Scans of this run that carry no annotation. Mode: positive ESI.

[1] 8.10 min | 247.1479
strong (>30%): 124.054
medium (5-30%): 83.021 107.025 125.057 148.060 165.090 166.980
weak (<5%): 184.865

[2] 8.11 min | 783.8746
strong (>30%): 783.875
weak (<5%): 768.514 768.766 780.025 780.273 780.526 780.777 781.338 781.540 781.744

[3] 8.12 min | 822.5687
strong (>30%): 802.887 803.223 803.554 822.567
medium (5-30%): 685.435 779.776 780.024 802.554 803.893 819.797

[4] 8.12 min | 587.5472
strong (>30%): 587.547
medium (5-30%): 104.956 176.040 186.969 519.258 520.263 585.448
weak (<5%): 172.952 268.981 585.521

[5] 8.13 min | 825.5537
strong (>30%): 802.888 803.223 803.557 822.234 822.568 822.902 823.236
medium (5-30%): 803.892 821.894 823.571

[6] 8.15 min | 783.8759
strong (>30%): 783.874
medium (5-30%): 780.024
weak (<5%): 186.971 438.279 743.255 780.275 780.521 780.774 781.533 781.945

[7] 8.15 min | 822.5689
strong (>30%): 802.887 803.223 803.553 822.568
medium (5-30%): 158.126 685.435 780.025 803.890 819.555 819.794

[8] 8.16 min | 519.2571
strong (>30%): 519.256
medium (5-30%): 104.957 123.085 186.971 444.374 517.468
weak (<5%): 172.952 320.241 446.390 517.371

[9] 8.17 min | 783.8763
strong (>30%): 783.875
medium (5-30%): 780.024 780.529
weak (<5%): 496.328 743.748 768.771 780.274 781.342 781.543 781.953

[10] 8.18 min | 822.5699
strong (>30%): 802.887 803.222 803.556 822.569
medium (5-30%): 158.127 685.437 803.892 805.289 818.899 820.058

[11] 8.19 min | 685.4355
strong (>30%): 685.435

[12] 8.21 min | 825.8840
strong (>30%): 802.885 803.221 803.553 822.234 822.567 822.903 823.238
medium (5-30%): 686.436 803.891 823.570

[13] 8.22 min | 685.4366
strong (>30%): 685.436

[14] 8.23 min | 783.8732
strong (>30%): 783.872
medium (5-30%): 124.054 780.030 780.272 781.732
weak (<5%): 118.090 768.774 769.025 780.530 781.333

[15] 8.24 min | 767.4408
strong (>30%): 685.436 686.440
medium (5-30%): 102.091 687.444

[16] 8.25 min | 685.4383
strong (>30%): 685.438

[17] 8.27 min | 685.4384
strong (>30%): 685.438

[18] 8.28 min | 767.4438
strong (>30%): 685.438 686.442
medium (5-30%): 102.091 687.446

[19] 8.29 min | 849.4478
strong (>30%): 685.438 686.442
medium (5-30%): 687.444 803.221 803.554
weak (<5%): 104.957 186.971 802.889 822.233 822.907

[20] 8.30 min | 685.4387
strong (>30%): 685.438

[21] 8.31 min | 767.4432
strong (>30%): 685.437 686.442
medium (5-30%): 102.091 687.444

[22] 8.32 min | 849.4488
strong (>30%): 685.438 686.442
medium (5-30%): 687.445 802.892 822.906
weak (<5%): 104.956 186.969 803.224 803.558 822.569

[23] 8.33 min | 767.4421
strong (>30%): 685.437 686.441
medium (5-30%): 102.091 687.445
weak (<5%): 688.443

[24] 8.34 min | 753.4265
strong (>30%): 685.437 686.441
medium (5-30%): 687.443
weak (<5%): 88.073

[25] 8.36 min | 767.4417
strong (>30%): 685.437 686.440
medium (5-30%): 102.091 687.444

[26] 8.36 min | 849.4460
strong (>30%): 685.437 686.440
medium (5-30%): 687.442 803.217
weak (<5%): 186.970 802.886 803.560 822.567 822.905 823.237

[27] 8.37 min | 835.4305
strong (>30%): 685.436 686.440
medium (5-30%): 687.442
weak (<5%): 175.008 688.447

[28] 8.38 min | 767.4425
strong (>30%): 685.437 686.440
medium (5-30%): 102.091 687.442
weak (<5%): 688.448

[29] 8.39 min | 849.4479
strong (>30%): 685.437 686.439
medium (5-30%): 687.445
weak (<5%): 104.956 186.971 802.888 803.226 822.571 822.906 823.244

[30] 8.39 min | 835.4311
strong (>30%): 685.437 686.440
medium (5-30%): 687.444
weak (<5%): 175.009 176.040

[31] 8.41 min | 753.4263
strong (>30%): 685.437 686.439
medium (5-30%): 687.448
weak (<5%): 88.073 688.452

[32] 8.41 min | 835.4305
strong (>30%): 685.437 686.439
medium (5-30%): 687.442
weak (<5%): 175.009 176.040

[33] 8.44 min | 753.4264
strong (>30%): 685.436 686.440
medium (5-30%): 88.072 687.444

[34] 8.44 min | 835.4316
strong (>30%): 685.437 686.440
medium (5-30%): 687.444
weak (<5%): 175.007 176.987 688.444

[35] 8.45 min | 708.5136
strong (>30%): 495.263 551.324 552.327 607.390 663.453
medium (5-30%): 439.198 496.266 497.266 608.393 664.458

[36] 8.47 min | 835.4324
strong (>30%): 685.438 686.442
medium (5-30%): 687.443
weak (<5%): 173.052 175.009 688.447 803.223 803.559 831.905

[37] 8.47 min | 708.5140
strong (>30%): 495.263 496.266 551.326 552.333 607.389 608.396 663.454
medium (5-30%): 439.197 609.404 664.456

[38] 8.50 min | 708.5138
strong (>30%): 439.195 495.261 551.326 552.329 607.390 663.454
medium (5-30%): 496.267 608.393 609.396 664.453

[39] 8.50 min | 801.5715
strong (>30%): 409.258 438.279 467.804 758.012 758.519 783.540 797.875 798.044 798.281 798.542

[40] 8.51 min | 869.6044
strong (>30%): 822.574 866.264 866.594 866.931 867.590 869.603
medium (5-30%): 822.235 822.905 854.847 867.332

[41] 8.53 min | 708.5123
strong (>30%): 495.259 551.323 552.330 607.389 663.453
medium (5-30%): 186.970 439.196 496.267 608.396 664.448

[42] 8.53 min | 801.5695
strong (>30%): 389.242 409.258 438.284 467.799 496.317 554.372 757.509 757.754 758.012 798.544

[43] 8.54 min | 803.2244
strong (>30%): 803.222
weak (<5%): 186.098 409.256 438.282 447.288 496.326 525.852 758.013 783.280 783.541

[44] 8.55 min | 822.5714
strong (>30%): 822.571
medium (5-30%): 158.126 685.437 802.890 803.224 803.558 803.894 819.801 820.055 820.301

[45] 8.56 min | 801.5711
strong (>30%): 409.259 438.277 467.307 496.326 554.370 757.762 758.013 783.284 798.039 798.214

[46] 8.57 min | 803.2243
strong (>30%): 803.223
weak (<5%): 175.109 186.099 380.239 409.260 409.760 438.284 496.323 612.407 783.526

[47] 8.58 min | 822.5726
strong (>30%): 822.572
medium (5-30%): 158.127 685.441 802.890 803.226 803.554 803.891 819.803 820.053 820.299

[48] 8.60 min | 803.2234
strong (>30%): 803.223
weak (<5%): 117.058 186.100 380.238 409.259 447.286 496.323 758.016 783.025 783.529

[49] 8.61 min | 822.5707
strong (>30%): 822.569
medium (5-30%): 158.125 685.435 802.888 803.221 803.558 819.805 820.055
weak (<5%): 803.890 819.556

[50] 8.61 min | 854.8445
strong (>30%): 802.887 803.223 803.554 803.889 851.585 851.926 854.843
medium (5-30%): 804.220 852.259 852.585

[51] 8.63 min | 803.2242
strong (>30%): 803.222
weak (<5%): 117.057 438.278 467.299 525.354 554.366 641.433 757.765 758.009 783.280

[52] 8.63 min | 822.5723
strong (>30%): 822.570
medium (5-30%): 158.125 685.435 802.886 803.223 803.561 803.892 819.805 820.299
weak (<5%): 820.053

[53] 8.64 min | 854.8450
strong (>30%): 802.888 803.224 803.558 851.588 851.924 852.254 854.844
medium (5-30%): 687.443 803.894 852.588

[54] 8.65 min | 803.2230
strong (>30%): 803.222
weak (<5%): 409.256 467.309 496.321 525.351 757.510 783.280 783.532 783.776 795.554

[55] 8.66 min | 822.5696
strong (>30%): 822.570
medium (5-30%): 802.889 803.221 803.558 819.559 819.805 820.059 820.306
weak (<5%): 158.125 685.433

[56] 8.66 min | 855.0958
strong (>30%): 802.887 803.221 803.558 851.586 851.921 855.094
medium (5-30%): 687.440 803.894 852.259 852.590

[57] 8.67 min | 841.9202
strong (>30%): 822.232 822.570 822.906 841.916
medium (5-30%): 821.891 823.236 838.249 838.566 840.088 840.337

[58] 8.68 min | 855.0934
strong (>30%): 802.884 803.222 803.560 851.587 851.919 852.257 855.092
medium (5-30%): 687.439 803.888 852.588

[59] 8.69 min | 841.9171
strong (>30%): 822.235 822.571 841.920
medium (5-30%): 794.293 802.889 803.553 820.051 822.906 823.242 838.249

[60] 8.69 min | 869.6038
strong (>30%): 822.229 822.566 822.901 823.239 854.593 855.095 866.592 869.604
medium (5-30%): 803.548 854.840

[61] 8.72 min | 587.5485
strong (>30%): 587.547
medium (5-30%): 176.039 186.971 519.258 520.267 585.532
weak (<5%): 104.957 172.955 282.261 516.475

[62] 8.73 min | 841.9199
strong (>30%): 822.236 822.571 841.920
medium (5-30%): 822.907 823.237 823.579 837.927 838.254
weak (<5%): 803.551 840.088

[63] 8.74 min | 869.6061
strong (>30%): 822.234 822.568 822.905 855.099 869.606
medium (5-30%): 823.238 841.919 855.346 865.917 866.256

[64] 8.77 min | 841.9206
strong (>30%): 822.570 841.920
medium (5-30%): 803.232 822.238 822.905 823.239 823.564 837.918 838.251 840.340

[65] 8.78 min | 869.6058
strong (>30%): 822.237 822.568 869.608
medium (5-30%): 822.905 823.233 841.922 842.255 854.593 854.850 855.092

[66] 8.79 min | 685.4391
strong (>30%): 685.438

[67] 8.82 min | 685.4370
strong (>30%): 685.437

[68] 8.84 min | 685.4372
strong (>30%): 685.436

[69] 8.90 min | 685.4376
strong (>30%): 685.437
weak (<5%): 519.260

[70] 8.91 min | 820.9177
strong (>30%): 158.125 186.101 380.235 409.258 438.278 496.324 505.331 685.441 686.441 795.549

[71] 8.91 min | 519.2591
strong (>30%): 519.258
medium (5-30%): 104.956 123.086 444.376 517.469
weak (<5%): 378.326 437.187 445.381 446.392 517.359

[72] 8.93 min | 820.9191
strong (>30%): 158.126 380.235 467.298 496.324 525.347 685.439 686.446 737.501 803.218 817.553

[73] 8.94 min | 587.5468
strong (>30%): 587.549
medium (5-30%): 519.255 520.262 585.530
weak (<5%): 104.957 156.961 175.006 186.967 254.967 585.457

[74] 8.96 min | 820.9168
strong (>30%): 158.126 313.185 380.243 409.258 447.289 496.323 525.345 583.397 685.433 817.563

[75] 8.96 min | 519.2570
strong (>30%): 519.258
medium (5-30%): 123.084 444.374 517.467
weak (<5%): 104.957 186.971 251.115 378.328 445.383 446.391

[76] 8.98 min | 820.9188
strong (>30%): 117.057 158.126 389.241 409.255 438.282 496.323 525.349 685.437 783.284 817.551

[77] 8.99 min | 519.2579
strong (>30%): 519.257
medium (5-30%): 104.957 123.083 444.378 517.469
weak (<5%): 176.041 438.201 445.385 446.403 517.364

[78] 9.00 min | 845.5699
strong (>30%): 822.238 822.571 822.906 841.582 841.918 842.253 842.586
medium (5-30%): 685.439 823.239 842.923

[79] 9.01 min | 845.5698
strong (>30%): 822.237 822.572 822.906 841.582 841.918 842.253 842.587
medium (5-30%): 685.437 823.237 842.922

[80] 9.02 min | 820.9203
strong (>30%): 158.125 380.238 409.261 438.784 447.289 467.303 496.329 496.826 685.439 686.438

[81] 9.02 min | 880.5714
strong (>30%): 822.234 822.573 822.904 823.238
medium (5-30%): 823.572 823.905 856.250 856.588
weak (<5%): 685.438 861.269

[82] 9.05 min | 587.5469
strong (>30%): 587.547
medium (5-30%): 104.958 186.970 519.256 520.263 585.531
weak (<5%): 172.955 176.039 514.459 585.388

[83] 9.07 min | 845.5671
strong (>30%): 822.234 822.569 822.901 841.580 841.916 842.250 842.585
medium (5-30%): 685.437 823.237 842.919

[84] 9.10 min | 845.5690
strong (>30%): 822.236 822.568 822.903 841.583 841.917 842.252 842.588
medium (5-30%): 685.436 823.239 842.919

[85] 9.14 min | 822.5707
strong (>30%): 822.570
weak (<5%): 158.128 409.256 447.288 685.433 819.804 820.054 820.313 820.557 820.800

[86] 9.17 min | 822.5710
strong (>30%): 822.570
weak (<5%): 409.262 554.370 685.439 783.533 819.796 820.058 820.300 820.547 820.793

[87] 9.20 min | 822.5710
strong (>30%): 822.570
weak (<5%): 438.282 467.799 583.397 583.885 685.436 686.444 819.555 819.812 820.295

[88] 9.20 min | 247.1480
strong (>30%): 124.054
medium (5-30%): 83.020 107.025 125.057 148.058 165.088 184.863

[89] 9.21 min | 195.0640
strong (>30%): 138.035
medium (5-30%): 83.020 110.036 111.020 123.008 195.066

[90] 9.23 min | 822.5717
strong (>30%): 822.568
medium (5-30%): 820.048
weak (<5%): 184.863 247.809 438.781 729.496 739.461 786.533 819.566 819.800

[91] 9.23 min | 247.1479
strong (>30%): 124.054 148.058
medium (5-30%): 107.025 125.057 165.086 184.863
weak (<5%): 65.991 83.021 149.062 189.088

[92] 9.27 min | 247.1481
strong (>30%): 124.054
medium (5-30%): 80.908 125.057 148.058 165.086
weak (<5%): 82.905 104.957 107.024 120.049 149.059

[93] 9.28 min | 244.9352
strong (>30%): 124.054
medium (5-30%): 80.907 104.956 107.025 125.058 148.058 165.085
weak (<5%): 82.904 83.020 184.863

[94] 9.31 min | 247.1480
strong (>30%): 124.054
medium (5-30%): 107.024 125.056 148.058 165.085
weak (<5%): 80.907 83.020

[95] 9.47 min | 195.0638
strong (>30%): 132.927 138.036 150.940
medium (5-30%): 72.894 110.037 114.912 123.009 142.923 173.958 195.063

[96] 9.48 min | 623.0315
strong (>30%): 477.984 540.004 558.015 623.032
medium (5-30%): 228.963 393.962 413.969 415.964 455.983 475.989

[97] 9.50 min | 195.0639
strong (>30%): 72.895 132.927 138.035 142.924 150.940
medium (5-30%): 70.915 110.036 111.950 155.946 195.064

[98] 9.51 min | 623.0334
strong (>30%): 477.985 540.004 558.013 623.032
medium (5-30%): 331.942 393.961 413.970 415.965 455.983 475.988

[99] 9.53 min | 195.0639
strong (>30%): 132.927 138.035 150.940
medium (5-30%): 70.915 72.895 90.909 111.950 114.913 142.924 155.945

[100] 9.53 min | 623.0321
strong (>30%): 477.984 540.004 558.014 623.032
medium (5-30%): 331.941 393.961 413.970 415.965 455.982 475.988

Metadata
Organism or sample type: Paenibacillus
Instrument: impact HD
Preparation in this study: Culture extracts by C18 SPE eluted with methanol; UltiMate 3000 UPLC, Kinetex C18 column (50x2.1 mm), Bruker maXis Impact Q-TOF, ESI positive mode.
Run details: time: 96 h; material: bacterial culture extract; medium: Nutrient Broth
Project: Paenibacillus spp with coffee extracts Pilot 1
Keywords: Paenibacillus, Coffee
Repository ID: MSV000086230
